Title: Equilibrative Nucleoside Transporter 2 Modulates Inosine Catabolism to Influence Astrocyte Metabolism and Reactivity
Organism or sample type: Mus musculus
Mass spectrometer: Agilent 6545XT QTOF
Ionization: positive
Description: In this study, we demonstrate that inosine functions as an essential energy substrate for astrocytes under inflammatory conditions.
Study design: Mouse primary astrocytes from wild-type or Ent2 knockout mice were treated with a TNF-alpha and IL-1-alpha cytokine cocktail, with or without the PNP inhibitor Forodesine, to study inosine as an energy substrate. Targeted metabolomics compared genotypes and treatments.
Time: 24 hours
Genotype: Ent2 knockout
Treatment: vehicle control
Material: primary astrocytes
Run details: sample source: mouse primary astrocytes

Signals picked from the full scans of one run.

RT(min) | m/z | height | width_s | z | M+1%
1.00 | 118.122 | 2.8e2 | 6 | - | -
1.01 | 434.312 | 3.2e2 | 8 | - | -
1.02 | 203.223 | 7.5e2 | 7 | - | -
1.02 | 129.139 | 5.4e2 | 11 | - | -
1.03 | 227.185 | 5.9e2 | 8 | - | -
1.03 | 473.264 | 5.0e2 | 15 | - | -
1.04 | 215.223 | 1.0e3 | 11 | - | -
1.06 | 124.076 | 5.7e2 | 13 | - | -
1.06 | 254.004 | 5.3e2 | 5 | - | -
1.06 | 118.978 | 3.9e2 | 3 | - | -
1.07 | 606.940 | 3.1e2 | 5 | - | -
1.07 | 240.153 | 3.0e2 | 4 | - | -
1.11 | 316.077 | 2.5e2 | 3 | - | -
1.12 | 100.952 | 3.6e2 | 6 | - | -
1.13 | 227.223 | 1.0e3 | 12 | - | -
1.13 | 177.112 | 5.4e2 | 12 | - | -
1.13 | 143.117 | 4.9e2 | 10 | - | -
1.13 | 139.090 | 4.1e2 | 7 | - | -
1.13 | 196.126 | 2.9e2 | 8 | - | -
1.13 | 168.011 | 2.7e2 | 4 | - | -
1.14 | 59.060 | 9.0e2 | 7 | - | -
1.14 | 348.031 | 4.8e2 | 8 | - | -
1.15 | 130.159 | 1.3e3 | 15 | - | -
1.15 | 366.001 | 9.1e2 | 4 | - | -
1.15 | 112.076 | 3.5e2 | 12 | - | -
1.16 | 386.083 | 5.3e2 | 11 | - | -
1.16 | 251.981 | 3.4e2 | 6 | - | -
1.16 | 158.165 | 3.0e2 | 3 | - | -
1.16 | 728.878 | 5.2e2 | 20 | - | -
1.16 | 731.837 | 2.8e2 | 4 | - | -
1.20 | 123.117 | 4.3e2 | 4 | - | -
1.21 | 377.263 | 3.6e2 | 2 | - | -
1.21 | 109.101 | 8.7e2 | 7 | - | -
1.21 | 117.986 | 5.9e2 | 7 | - | -
1.21 | 141.091 | 4.9e2 | 7 | - | -
1.21 | 372.977 | 3.8e2 | 3 | - | -
1.21 | 135.116 | 3.7e2 | 4 | - | -
1.21 | 193.123 | 3.4e2 | 5 | - | -
1.21 | 127.112 | 3.1e2 | 3 | - | -
1.22 | 155.946 | 1.1e3 | 6 | - | -
1.22 | 109.065 | 6.6e2 | 6 | - | -
1.22 | 389.911 | 4.2e2 | 3 | - | -
1.22 | 492.916 | 4.0e2 | 16 | - | -
1.22 | 141.110 | 3.9e2 | 5 | - | -
1.22 | 87.025 | 3.8e2 | 3 | - | -
1.22 | 490.920 | 3.6e2 | 9 | - | -
1.22 | 255.196 | 3.5e2 | 6 | - | -
1.22 | 724.884 | 3.5e2 | 11 | - | -
1.22 | 251.125 | 3.3e2 | 4 | - | -
1.22 | 103.056 | 3.2e2 | 4 | - | -
1.22 | 166.061 | 2.8e2 | 5 | - | -
1.23 | 134.063 | 1.2e3 | 6 | - | -
1.23 | 212.143 | 1.1e3 | 5 | - | -
1.23 | 139.972 | 8.5e2 | 5 | - | -
1.23 | 101.040 | 7.3e2 | 3 | - | -
1.23 | 99.044 | 6.9e2 | 14 | - | -
1.23 | 101.060 | 6.5e2 | 23 | - | -
1.23 | 375.935 | 6.5e2 | 16 | - | -
1.23 | 726.881 | 6.4e2 | 21 | - | -
1.23 | 373.937 | 5.5e2 | 20 | - | -
1.23 | 55.054 | 5.2e2 | 21 | - | -
1.23 | 238.182 | 4.4e2 | 5 | - | -
1.23 | 157.943 | 4.3e2 | 6 | - | -
1.23 | 277.181 | 4.2e2 | 4 | - | -
1.23 | 391.909 | 4.0e2 | 4 | - | -
1.23 | 209.154 | 3.6e2 | 5 | - | -
1.23 | 57.070 | 2.6e2 | 4 | - | -
1.24 | 178.158 | 1.3e3 | 5 | - | -
1.24 | 317.174 | 1.0e3 | 3 | - | -
1.24 | 193.142 | 4.5e2 | 4 | - | -
1.24 | 224.200 | 4.1e2 | 4 | - | -
1.24 | 211.134 | 4.1e2 | 10 | - | -
1.24 | 239.127 | 3.8e2 | 10 | - | -
1.24 | 316.321 | 3.6e2 | 7 | - | -
1.24 | 234.222 | 3.5e2 | 3 | - | -
1.24 | 149.132 | 2.8e2 | 3 | - | -
1.25 | 288.289 | 1.1e3 | 7 | - | -
1.25 | 83.050 | 1.1e3 | 5 | - | -
1.25 | 59.049 | 1.1e3 | 7 | - | -
1.25 | 118.978 | 8.7e2 | 7 | - | -
1.25 | 124.111 | 7.5e2 | 4 | - | -
1.25 | 176.143 | 7.1e2 | 4 | - | -
1.25 | 90.091 | 6.1e2 | 3 | - | -
1.25 | 369.988 | 5.4e2 | 2 | - | -
1.25 | 203.976 | 5.0e2 | 9 | - | -
1.25 | 144.082 | 4.1e2 | 4 | - | -
1.25 | 220.206 | 4.0e2 | 3 | - | -
1.25 | 245.101 | 3.8e2 | 3 | - | -
1.25 | 220.170 | 3.8e2 | 3 | - | -
1.25 | 204.139 | 3.6e2 | 3 | - | -
1.25 | 149.097 | 3.5e2 | 2 | - | -
1.25 | 747.810 | 3.3e2 | 3 | - | -
1.25 | 248.237 | 3.0e2 | 3 | - | -
1.26 | 182.153 | 1.1e3 | 4 | - | -
1.26 | 118.013 | 8.5e2 | 7 | - | -
1.26 | 84.003 | 7.7e2 | 7 | - | -
1.26 | 248.052 | 6.9e2 | 4 | - | -
1.26 | 153.092 | 6.3e2 | 6 | - | -
1.26 | 346.125 | 5.7e2 | 3 | - | -
1.26 | 213.146 | 5.0e2 | 4 | - | -
1.26 | 126.091 | 4.6e2 | 6 | - | -
1.26 | 159.059 | 4.6e2 | 4 | - | -
1.26 | 208.170 | 4.6e2 | 4 | - | -
1.26 | 240.196 | 4.3e2 | 3 | - | -
1.26 | 227.158 | 4.0e2 | 4 | - | -
1.26 | 130.065 | 3.7e2 | 2 | - | -
1.26 | 244.021 | 3.5e2 | 4 | - | -
1.26 | 486.973 | 3.4e2 | 2 | - | -
1.26 | 208.133 | 3.4e2 | 4 | - | -
1.26 | 86.970 | 3.3e2 | 2 | - | -
1.26 | 376.941 | 3.1e2 | 3 | - | -
1.26 | 70.995 | 2.9e2 | 4 | - | -
1.26 | 226.180 | 2.9e2 | 3 | - | -
1.26 | 684.201 | 2.9e2 | 4 | - | -
1.26 | 105.070 | 2.8e2 | 4 | - | -
1.26 | 225.111 | 2.7e2 | 2 | - | -
1.26 | 134.096 | 1.2e3 | 4 | - | -
1.26 | 237.195 | 1.2e3 | 5 | - | -
1.26 | 128.107 | 1.1e3 | 3 | - | -
1.26 | 139.076 | 1.1e3 | 6 | - | -
1.26 | 115.076 | 6.9e2 | 9 | - | -
1.26 | 374.944 | 6.5e2 | 4 | - | -
1.26 | 180.102 | 6.4e2 | 6 | - | -
1.26 | 140.107 | 6.3e2 | 4 | - | -
1.26 | 94.065 | 6.3e2 | 8 | - | -
1.26 | 161.107 | 6.0e2 | 3 | - | -
1.26 | 191.155 | 5.2e2 | 3 | - | -
1.26 | 390.919 | 4.8e2 | 3 | - | -
1.26 | 55.990 | 3.8e2 | 3 | - | -
1.26 | 155.108 | 3.4e2 | 4 | - | -
1.26 | 206.116 | 2.6e2 | 3 | - | -
1.27 | 167.107 | 1.2e3 | 12 | - | -
1.27 | 124.086 | 1.1e3 | 7 | - | -
1.27 | 95.086 | 1.0e3 | 17 | - | -
1.27 | 113.060 | 7.7e2 | 21 | - | -
1.27 | 168.138 | 6.8e2 | 4 | - | -
1.27 | 109.076 | 6.7e2 | 42 | - | -
1.27 | 226.158 | 6.5e2 | 5 | - | -
1.27 | 164.107 | 6.5e2 | 4 | - | -
1.27 | 93.070 | 6.4e2 | 38 | - | -
1.27 | 214.144 | 6.4e2 | 5 | - | -
1.27 | 181.123 | 6.4e2 | 8 | - | -
1.27 | 216.123 | 6.2e2 | 4 | - | -
1.27 | 176.875 | 6.1e2 | 5 | - | -
1.27 | 180.139 | 5.8e2 | 4 | - | -
1.27 | 198.127 | 5.3e2 | 4 | - | -
1.27 | 198.113 | 5.1e2 | 4 | - | -
1.27 | 205.134 | 4.2e2 | 5 | - | -
1.27 | 206.154 | 4.0e2 | 3 | - | -
1.27 | 185.118 | 3.7e2 | 20 | - | -
1.27 | 242.137 | 3.5e2 | 2 | - | -
1.27 | 206.190 | 3.4e2 | 3 | - | -
1.27 | 212.164 | 3.3e2 | 3 | - | -
1.27 | 210.186 | 3.2e2 | 3 | - | -
1.28 | 96.068 | 1.4e3 | 2 | - | -
1.28 | 131.081 | 7.9e2 | 2 | - | -
1.28 | 114.092 | 7.6e2 | 11 | - | -
1.28 | 96.081 | 6.5e2 | 6 | - | -
1.28 | 168.103 | 5.4e2 | 4 | - | -
1.28 | 210.150 | 5.2e2 | 4 | - | -
1.28 | 226.143 | 5.1e2 | 4 | - | -
1.28 | 236.165 | 4.5e2 | 5 | - | -
1.28 | 172.097 | 4.3e2 | 4 | - | -
1.28 | 186.113 | 4.0e2 | 3 | - | -
1.28 | 295.152 | 3.7e2 | 4 | - | -
1.28 | 182.117 | 3.7e2 | 2 | - | -
1.28 | 291.143 | 3.6e2 | 14 | - | -
1.28 | 252.159 | 3.5e2 | 3 | - | -
1.28 | 144.102 | 3.2e2 | 4 | - | -
1.29 | 228.117 | 1.2e3 | 3 | - | -
1.29 | 95.060 | 1.1e3 | 2 | - | -
1.29 | 148.043 | 1.1e3 | 2 | - | -
1.29 | 100.113 | 1.0e3 | 2 | - | -
1.29 | 516.301 | 1.0e3 | 2 | - | -
1.29 | 299.985 | 9.4e2 | 3 | - | -
1.29 | 112.076 | 9.2e2 | 2 | - | -
1.29 | 249.135 | 9.0e2 | 3 | - | -
1.29 | 288.994 | 9.0e2 | 2 | - | -
1.29 | 87.044 | 8.5e2 | 3 | - | -
1.29 | 96.045 | 8.4e2 | 3 | - | -
1.29 | 158.027 | 8.4e2 | 2 | - | -
1.29 | 100.952 | 8.1e2 | 4 | - | -
1.29 | 98.006 | 7.7e2 | 4 | - | -
1.29 | 171.988 | 6.1e2 | 8 | - | -
1.29 | 74.060 | 4.9e2 | 2 | - | -
1.29 | 166.087 | 3.9e2 | 5 | - | -
1.30 | 82.029 | 1.3e3 | 2 | - | -
1.30 | 131.028 | 1.3e3 | 2 | - | -
1.30 | 114.057 | 1.1e3 | 2 | - | -
1.30 | 171.149 | 1.1e3 | 2 | - | -
1.30 | 168.065 | 9.7e2 | 2 | - | -
1.30 | 78.034 | 9.4e2 | 2 | - | -
1.30 | 393.151 | 9.0e2 | 2 | - | -
1.30 | 528.114 | 8.7e2 | 2 | - | -
1.30 | 255.955 | 8.2e2 | 2 | - | -
1.30 | 203.109 | 8.0e2 | 2 | - | -
1.30 | 98.060 | 6.6e2 | 5 | - | -
1.30 | 272.975 | 6.6e2 | 4 | - | -
1.30 | 483.025 | 5.5e2 | 4 | - | -
1.31 | 145.032 | 9.4e2 | 2 | - | -
1.31 | 109.050 | 9.3e2 | 2 | - | -
1.31 | 102.012 | 9.2e2 | 2 | - | -
1.31 | 75.001 | 7.3e2 | 2 | - | -
1.31 | 444.117 | 7.1e2 | 2 | - | -
1.31 | 75.027 | 7.1e2 | 2 | - | -
1.31 | 453.343 | 6.2e2 | 2 | - | -
1.31 | 259.950 | 9.5e2 | 2 | - | -
1.31 | 250.989 | 5.8e2 | 12 | - | -
1.31 | 182.190 | 5.4e2 | 3 | - | -
1.31 | 138.938 | 5.4e2 | 3 | - | -
1.32 | 199.054 | 7.6e2 | 4 | - | -
1.32 | 168.011 | 6.6e2 | 3 | - | -
1.33 | 290.932 | 8.6e2 | 2 | - | -
1.33 | 282.191 | 7.5e2 | 4 | - | -
1.34 | 169.086 | 7.0e2 | 18 | - | -
1.34 | 285.097 | 6.8e2 | 4 | - | -
1.34 | 267.146 | 6.6e2 | 4 | - | -
1.34 | 316.284 | 5.9e2 | 2 | - | -
1.35 | 251.125 | 4.5e2 | 6 | - | -
1.35 | 202.106 | 3.6e2 | 16 | - | -
1.35 | 209.155 | 3.4e2 | 8 | - | -
1.36 | 253.202 | 9.5e2 | 6 | - | -
1.36 | 132.065 | 7.6e2 | 6 | - | -
1.36 | 313.186 | 5.5e2 | 3 | - | -
1.36 | 213.104 | 4.3e2 | 6 | - | -
1.36 | 105.954 | 4.1e2 | 6 | - | -
1.36 | 123.117 | 3.6e2 | 12 | - | -
1.36 | 169.133 | 3.3e2 | 5 | - | -
1.36 | 518.316 | 2.9e2 | 2 | - | -
1.36 | 584.355 | 6.7e2 | 4 | 2 | 63
1.36 | 562.342 | 5.5e2 | 4 | 2 | 62
1.36 | 650.394 | 5.5e2 | 5 | 2 | 69
1.36 | 540.329 | 5.4e2 | 4 | - | -
1.36 | 694.419 | 3.9e2 | 3 | - | -
1.36 | 116.072 | 2.9e2 | 2 | - | -
1.37 | 628.381 | 7.0e2 | 5 | 2 | 62
1.37 | 223.977 | 6.9e2 | 11 | - | -
1.37 | 672.407 | 5.8e2 | 4 | 2 | 78
1.37 | 269.159 | 5.3e2 | 8 | - | -
1.37 | 208.170 | 5.3e2 | 4 | - | -
1.37 | 206.102 | 5.1e2 | 5 | - | -
1.37 | 146.081 | 4.4e2 | 7 | - | -
1.37 | 716.432 | 3.5e2 | 3 | - | -
1.37 | 203.139 | 3.3e2 | 3 | - | -
1.37 | 318.939 | 3.0e2 | 7 | - | -
1.38 | 244.190 | 1.2e3 | 3 | - | -
1.38 | 124.076 | 7.6e2 | 5 | - | -
1.38 | 606.368 | 6.8e2 | 4 | 2 | 60
1.38 | 227.164 | 6.0e2 | 4 | - | -
1.39 | 198.185 | 9.1e2 | 3 | - | -
1.39 | 144.065 | 5.5e2 | 7 | - | -
1.39 | 694.920 | 3.3e2 | 2 | - | -
1.41 | 222.113 | 5.0e2 | 35 | - | -
1.41 | 247.114 | 4.5e2 | 7 | - | -
1.41 | 141.092 | 3.7e2 | 8 | - | -
1.41 | 276.977 | 3.7e2 | 3 | - | -
1.41 | 108.080 | 3.7e2 | 7 | - | -
1.41 | 155.108 | 3.5e2 | 9 | - | -
1.42 | 225.132 | 8.5e2 | 14 | - | -
1.42 | 85.910 | 4.7e2 | 61 | - | -
1.42 | 211.132 | 3.6e2 | 8 | - | -
1.42 | 355.039 | 3.0e2 | 2 | - | -
1.43 | 74.060 | 1.1e3 | 5 | - | -
1.43 | 288.216 | 4.4e2 | 3 | - | -
1.43 | 195.100 | 4.1e2 | 5 | - | -
1.43 | 255.090 | 3.8e2 | 4 | - | -
1.43 | 127.112 | 3.6e2 | 7 | - | -
1.43 | 193.122 | 3.5e2 | 10 | - | -
1.43 | 269.059 | 3.3e2 | 4 | - | -
1.45 | 271.074 | 4.1e2 | 4 | - | -
1.45 | 259.967 | 3.8e2 | 2 | - | -
1.45 | 277.086 | 3.7e2 | 2 | - | -
1.45 | 155.070 | 5.0e2 | 44 | - | -
1.45 | 444.403 | 3.2e2 | 6 | - | -
1.45 | 226.929 | 3.2e2 | 4 | - | -
1.46 | 404.087 | 9.1e2 | 5 | - | -
1.46 | 308.139 | 5.2e2 | 5 | - | -
1.46 | 212.165 | 5.0e2 | 5 | - | -
1.46 | 461.133 | 4.2e2 | 4 | - | -
1.46 | 211.119 | 4.0e2 | 3 | - | -
1.46 | 88.076 | 3.8e2 | 11 | - | -
1.46 | 135.081 | 3.0e2 | 8 | - | -
1.47 | 128.070 | 9.4e2 | 14 | - | -
1.47 | 383.990 | 8.9e2 | 5 | - | -
1.47 | 111.044 | 6.7e2 | 7 | - | -
1.47 | 183.102 | 6.0e2 | 47 | - | -
1.47 | 252.158 | 3.8e2 | 6 | - | -
1.48 | 336.975 | 8.6e2 | 5 | - | -
1.48 | 199.191 | 3.2e2 | 4 | - | -
1.48 | 371.265 | 2.9e2 | 2 | - | -
1.49 | 134.082 | 1.1e3 | 7 | - | -
1.49 | 100.076 | 1.1e3 | 10 | - | -
1.49 | 83.050 | 4.3e2 | 5 | - | -
1.49 | 413.265 | 3.6e2 | 13 | - | -
1.49 | 203.089 | 3.5e2 | 8 | - | -
1.50 | 300.968 | 1.4e3 | 8 | - | -
1.50 | 133.015 | 1.0e3 | 8 | - | -
1.50 | 241.030 | 9.5e2 | 6 | - | -
1.50 | 263.012 | 6.7e2 | 7 | - | -
1.50 | 421.328 | 6.2e2 | 26 | - | -
1.50 | 447.343 | 3.9e2 | 21 | - | -
1.51 | 134.007 | 8.6e2 | 7 | - | -
1.51 | 306.977 | 5.8e2 | 7 | - | -
1.51 | 215.978 | 4.2e2 | 5 | - | -
1.51 | 525.017 | 3.2e2 | 3 | - | -
1.52 | 99.055 | 3.8e2 | 8 | - | -
1.52 | 118.122 | 3.7e2 | 11 | - | -
1.52 | 467.245 | 3.5e2 | 4 | - | -
1.52 | 247.020 | 2.9e2 | 2 | - | -
1.53 | 100.040 | 7.2e2 | 17 | - | -
1.53 | 449.358 | 4.6e2 | 18 | - | -
1.53 | 265.031 | 3.5e2 | 4 | - | -
1.54 | 129.023 | 7.5e2 | 7 | - | -
1.54 | 165.999 | 3.9e2 | 4 | - | -
1.56 | 117.023 | 4.0e2 | 6 | - | -
1.56 | 322.950 | 3.2e2 | 7 | - | -
1.56 | 211.134 | 2.7e2 | 4 | - | -
1.58 | 213.032 | 1.2e3 | 8 | - | -
1.58 | 168.065 | 8.3e2 | 13 | - | -
1.59 | 149.082 | 4.3e2 | 9 | - | -
1.59 | 94.065 | 4.3e2 | 23 | - | -
1.59 | 98.060 | 3.9e2 | 7 | - | -
1.60 | 144.085 | 1.0e3 | 9 | - | -
1.60 | 198.149 | 3.6e2 | 6 | - | -
1.60 | 82.998 | 2.7e2 | 3 | - | -
1.61 | 80.050 | 9.8e2 | 9 | - | -
1.61 | 199.192 | 3.4e2 | 2 | - | -
1.63 | 84.045 | 1.1e3 | 23 | - | -
1.63 | 181.124 | 4.1e2 | 6 | - | -
1.63 | 151.058 | 3.2e2 | 7 | - | -
1.65 | 200.095 | 1.1e3 | 30 | - | -
1.65 | 120.039 | 1.0e3 | 9 | - | -
1.65 | 141.092 | 3.4e2 | 4 | - | -
1.65 | 149.096 | 2.7e2 | 3 | - | -
1.66 | 153.074 | 5.6e2 | 12 | - | -
1.66 | 110.059 | 4.4e2 | 12 | - | -
1.66 | 148.097 | 3.5e2 | 4 | - | -
1.67 | 130.086 | 7.9e2 | 15 | - | -
1.68 | 167.107 | 9.6e2 | 15 | - | -
1.68 | 160.901 | 7.6e2 | 19 | - | -
1.68 | 235.020 | 4.3e2 | 12 | - | -
1.68 | 55.054 | 3.9e2 | 6 | - | -
1.68 | 85.028 | 2.9e2 | 3 | - | -
1.70 | 170.118 | 3.3e2 | 2 | - | -
1.70 | 124.076 | 6.6e2 | 15 | - | -
1.70 | 137.096 | 5.5e2 | 4 | - | -
1.70 | 169.133 | 3.1e2 | 8 | - | -
1.71 | 178.134 | 1.3e3 | 8 | - | -
1.72 | 227.126 | 2.3e2 | 5 | - | -
1.74 | 251.982 | 3.9e2 | 14 | - | -
1.74 | 211.134 | 3.1e2 | 6 | - | -
1.75 | 105.954 | 5.1e2 | 16 | - | -
1.75 | 166.086 | 3.1e2 | 7 | - | -
1.75 | 416.969 | 3.0e2 | 4 | - | -
1.75 | 200.037 | 7.7e2 | 9 | - | -
1.76 | 196.083 | 8.4e2 | 9 | - | -
1.76 | 250.891 | 3.9e2 | 18 | - | -
1.77 | 169.133 | 3.6e2 | 3 | - | -
1.79 | 226.180 | 3.6e2 | 5 | - | -
1.80 | 248.063 | 5.4e2 | 9 | - | -
1.80 | 85.028 | 2.7e2 | 4 | - | -
1.80 | 88.022 | 3.9e2 | 7 | - | -
1.81 | 103.955 | 1.2e3 | 15 | - | -
1.81 | 198.196 | 4.7e2 | 21 | - | -
1.81 | 132.102 | 4.1e2 | 7 | - | -
1.81 | 370.106 | 4.0e2 | 11 | - | -
1.81 | 108.080 | 4.0e2 | 16 | - | -
1.81 | 265.003 | 3.0e2 | 8 | - | -
1.82 | 228.226 | 1.1e3 | 14 | - | -
1.82 | 96.081 | 4.5e2 | 27 | - | -
1.82 | 241.002 | 3.7e2 | 11 | - | -
1.82 | 211.134 | 3.7e2 | 7 | - | -
1.83 | 86.071 | 4.3e2 | 10 | - | -
1.83 | 95.024 | 4.2e2 | 9 | - | -
1.83 | 181.125 | 3.4e2 | 3 | - | -
1.84 | 86.096 | 1.3e3 | 38 | - | -
1.84 | 223.977 | 7.6e2 | 16 | - | -
1.84 | 117.110 | 6.4e2 | 13 | - | -
1.84 | 110.096 | 5.2e2 | 37 | - | -
1.84 | 124.025 | 5.0e2 | 38 | - | -
1.84 | 247.074 | 3.7e2 | 8 | - | -
1.84 | 185.126 | 3.5e2 | 4 | - | -
1.85 | 93.044 | 5.4e2 | 11 | - | -
1.85 | 339.141 | 5.2e2 | 8 | - | -
1.85 | 180.102 | 3.8e2 | 9 | - | -
1.85 | 102.091 | 3.5e2 | 7 | - | -
1.85 | 100.113 | 9.0e2 | 5 | - | -
1.85 | 175.002 | 8.2e2 | 5 | - | -
1.85 | 196.144 | 6.7e2 | 7 | - | -
1.85 | 157.169 | 5.6e2 | 35 | - | -
1.85 | 70.066 | 5.6e2 | 12 | - | -
1.85 | 116.071 | 5.1e2 | 11 | - | -
1.85 | 55.054 | 5.1e2 | 5 | - | -
1.85 | 228.193 | 4.9e2 | 45 | - | -
1.85 | 290.122 | 3.1e2 | 4 | - | -
1.85 | 169.133 | 2.7e2 | 2 | - | -
1.86 | 104.071 | 1.1e3 | 10 | - | -
1.86 | 376.184 | 1.0e3 | 4 | - | -
1.86 | 83.085 | 5.5e2 | 6 | - | -
1.86 | 155.107 | 3.3e2 | 19 | - | -
